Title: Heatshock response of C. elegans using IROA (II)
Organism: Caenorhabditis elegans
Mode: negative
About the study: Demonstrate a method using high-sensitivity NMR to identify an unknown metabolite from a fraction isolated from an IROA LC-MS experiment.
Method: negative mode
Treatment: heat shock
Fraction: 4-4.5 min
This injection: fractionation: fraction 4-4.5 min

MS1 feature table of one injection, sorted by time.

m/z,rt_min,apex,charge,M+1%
182.8365,3.61,8.6e4,-,-
106.0503,3.61,8.3e4,-,-
98.0251,3.61,4.6e4,-,-
110.0247,3.61,3.7e4,-,-
112.0404,3.61,3.5e4,-,-
144.9913,3.61,3.4e4,-,-
128.0098,3.61,2.8e4,-,-
180.0521,3.63,6.6e5,-,-
133.0502,3.63,5.8e5,-,-
186.0722,3.63,5.7e5,-,-
180.8397,3.63,5.7e5,-,-
100.0045,3.63,1.8e5,-,-
204.9559,3.63,1.7e5,-,-
392.0863,3.63,8.0e4,-,-
232.9310,3.63,2.7e4,-,-
151.0396,3.63,2.7e4,-,-
406.0759,3.65,1.7e5,-,-
391.0834,3.65,1.5e5,-,-
285.1447,3.65,6.7e4,-,-
611.1428,3.67,4.6e5,-,-
617.1477,3.67,3.3e5,-,-
162.0416,3.67,3.2e5,-,-
200.0558,3.67,2.4e5,-,-
391.1396,3.67,1.9e5,-,-
418.1170,3.67,1.7e5,1,38
236.0782,3.67,1.6e5,-,-
141.0190,3.67,4.2e4,-,-
297.1848,3.67,4.1e4,-,-
205.0346,3.69,2.9e5,-,-
200.0017,3.69,2.0e5,-,-
664.1120,3.69,1.8e5,-,-
110.9844,3.69,1.5e5,-,-
84.0092,3.69,1.5e5,-,-
300.1308,3.69,1.4e5,-,-
90.9952,3.69,6.1e4,-,-
417.0638,3.69,6.0e4,-,-
91.0147,3.69,4.1e4,-,-
135.0501,3.71,2.2e5,-,-
139.0145,3.71,1.0e5,-,-
137.0273,3.71,9.0e4,-,-
114.0194,3.71,6.0e4,-,-
141.0302,3.71,5.7e4,-,-
156.0297,3.71,4.2e4,-,-
257.0771,3.73,5.6e5,-,-
267.1103,3.73,3.8e5,-,-
190.0174,3.73,1.8e5,-,-
117.0192,3.75,4.8e5,-,-
143.0345,3.75,2.6e5,-,-
287.1005,3.75,2.6e5,-,-
346.0915,3.75,2.4e5,-,-
306.0508,3.75,1.8e5,-,-
239.0586,3.75,1.8e5,-,-
180.9526,3.75,1.2e5,-,-
120.0290,3.75,1.2e5,-,-
173.0450,3.77,6.6e5,-,-
336.0638,3.77,6.1e5,-,-
344.0900,3.77,5.8e5,-,-
115.9206,3.77,4.7e5,-,-
175.0243,3.77,4.4e5,-,-
162.9819,3.77,3.8e5,-,-
139.0439,3.77,3.5e5,-,-
420.0913,3.77,3.1e5,-,-
205.0710,3.77,3.0e5,-,-
315.0791,3.77,2.4e5,-,-
121.0324,3.77,2.3e5,-,-
133.0138,3.77,2.1e5,-,-
74.0238,3.77,1.8e5,-,-
71.0137,3.77,1.5e5,-,-
245.1136,3.77,1.1e5,-,-
341.0784,3.77,9.3e4,-,-
118.0225,3.77,8.9e4,-,-
163.0437,3.77,8.5e4,-,-
293.1157,3.77,7.4e4,-,-
203.1032,3.79,6.3e5,-,-
666.1403,3.79,4.3e5,-,-
210.1265,3.79,3.9e5,-,-
188.0559,3.79,2.6e5,-,-
407.0785,3.79,2.3e5,-,-
118.9922,3.79,1.8e5,-,-
201.0399,3.79,1.3e5,-,-
138.0192,3.79,5.1e4,-,-
388.0917,3.81,6.0e5,-,-
251.0778,3.81,4.6e5,-,-
201.0635,3.81,2.7e5,-,-
134.0357,3.81,2.2e5,-,-
173.9256,3.81,1.7e5,-,-
315.0939,3.81,1.3e5,-,-
259.1292,3.82,6.7e5,-,-
265.1493,3.82,6.4e5,-,-
264.1457,3.82,5.4e5,-,-
263.1425,3.82,3.5e5,-,-
269.1627,3.82,2.6e5,-,-
313.1247,3.84,6.7e5,-,-
294.1392,3.84,5.7e5,-,-
363.0589,3.84,2.9e5,-,-
312.1681,3.84,1.7e5,-,-
313.1718,3.84,1.3e5,-,-
141.0301,3.84,5.4e4,-,-
293.1011,3.86,6.3e5,-,-
235.9253,3.86,5.8e5,-,-
427.1440,3.86,4.4e5,-,-
202.1272,3.86,4.0e5,-,-
204.1338,3.86,3.4e5,-,-
181.0362,3.86,3.3e5,-,-
321.1397,3.86,3.0e5,-,-
215.0538,3.86,1.4e5,-,-
164.0462,3.86,1.4e5,-,-
250.1044,3.86,5.8e4,-,-
160.9755,3.86,5.3e4,-,-
385.0796,3.88,6.0e5,-,-
386.0833,3.88,3.9e5,-,-
187.1082,3.88,3.7e5,-,-
193.1283,3.88,2.8e5,-,-
189.1150,3.88,2.3e5,-,-
224.1330,3.88,1.3e5,-,-
194.1316,3.88,1.3e5,-,-
130.0504,3.88,1.2e5,-,-
310.1601,3.88,9.6e4,-,-
222.1264,3.88,8.0e4,-,-
242.0777,3.88,6.3e4,-,-
179.9357,3.88,5.6e4,-,-
174.9479,3.88,4.6e4,-,-
127.0145,3.90,4.9e5,-,-
207.9305,3.90,4.3e5,-,-
156.9959,3.90,4.1e5,-,-
216.0870,3.90,2.1e5,-,-
146.0565,3.90,2.0e5,-,-
207.0880,3.90,2.0e5,-,-
301.1301,3.90,6.9e4,-,-
130.9833,3.90,5.9e4,-,-
198.9357,3.90,4.7e4,-,-
178.8425,3.92,6.5e5,-,-
260.1329,3.92,6.2e5,-,-
190.0365,3.92,5.2e5,-,-
180.8397,3.92,4.6e5,-,-
313.1157,3.92,3.9e5,-,-
492.1819,3.92,3.4e5,-,-
493.1854,3.92,3.2e5,-,-
357.1227,3.92,3.1e5,1,33
510.2420,3.92,2.2e5,-,-
511.2451,3.92,2.2e5,-,-
262.1395,3.92,2.2e5,-,-
359.1291,3.92,1.8e5,-,-
196.0565,3.92,1.7e5,-,-
139.0145,3.92,1.6e5,-,-
258.9150,3.92,1.6e5,-,-
223.1297,3.92,1.3e5,-,-
102.9571,3.92,1.1e5,-,-
102.9491,3.92,9.4e4,-,-
320.8850,3.92,9.1e4,-,-
182.8365,3.92,8.8e4,-,-
178.0795,3.92,6.6e4,-,-
166.0616,3.92,6.5e4,-,-
98.0251,3.92,5.6e4,-,-
221.1230,3.92,5.5e4,-,-
181.0693,3.94,6.1e5,-,-
134.0449,3.94,5.9e5,-,-
113.0244,3.94,4.0e5,-,-
197.0599,3.94,3.9e5,-,-
143.0538,3.94,3.3e5,-,-
309.0961,3.94,3.3e5,-,-
162.0526,3.94,2.7e5,-,-
195.1156,3.94,9.7e4,-,-
233.0658,3.94,9.6e4,-,-
144.9428,3.94,8.9e4,-,-
146.0639,3.94,8.8e4,-,-
144.0571,3.94,7.2e4,-,-
122.0244,3.94,7.0e4,-,-
112.9895,3.94,6.8e4,-,-
192.9280,3.94,5.7e4,-,-
154.9324,3.94,5.4e4,-,-
112.9889,3.94,5.1e4,-,-
141.0189,3.94,5.0e4,-,-
306.0931,3.96,5.2e5,-,-
117.0495,3.96,3.2e5,-,-
220.0900,3.96,2.8e5,-,-
265.1295,3.96,2.5e5,-,-
248.9596,3.96,1.4e5,-,-
176.9597,3.96,9.2e4,-,-
233.1537,3.96,5.4e4,-,-
139.0033,3.96,5.3e4,-,-
174.9631,3.96,4.8e4,-,-
273.1456,3.98,6.0e5,-,-
272.1427,3.98,3.8e5,-,-
266.1218,3.98,3.2e5,-,-
271.1395,3.98,2.5e5,-,-
270.1358,3.98,2.1e5,-,-
164.9267,3.98,1.2e5,-,-
458.0842,3.98,9.0e4,-,-
361.0633,4.00,3.6e5,-,-
428.1478,4.00,3.0e5,-,-
427.1442,4.00,3.0e5,-,-
159.0293,4.01,5.5e5,-,-
251.1155,4.01,4.8e5,-,-
186.0766,4.01,4.7e5,-,-
191.0542,4.01,4.5e5,-,-
402.0800,4.01,3.6e5,-,-
213.0761,4.01,3.6e5,-,-
462.0404,4.01,3.2e5,-,-
154.9982,4.01,2.9e5,-,-
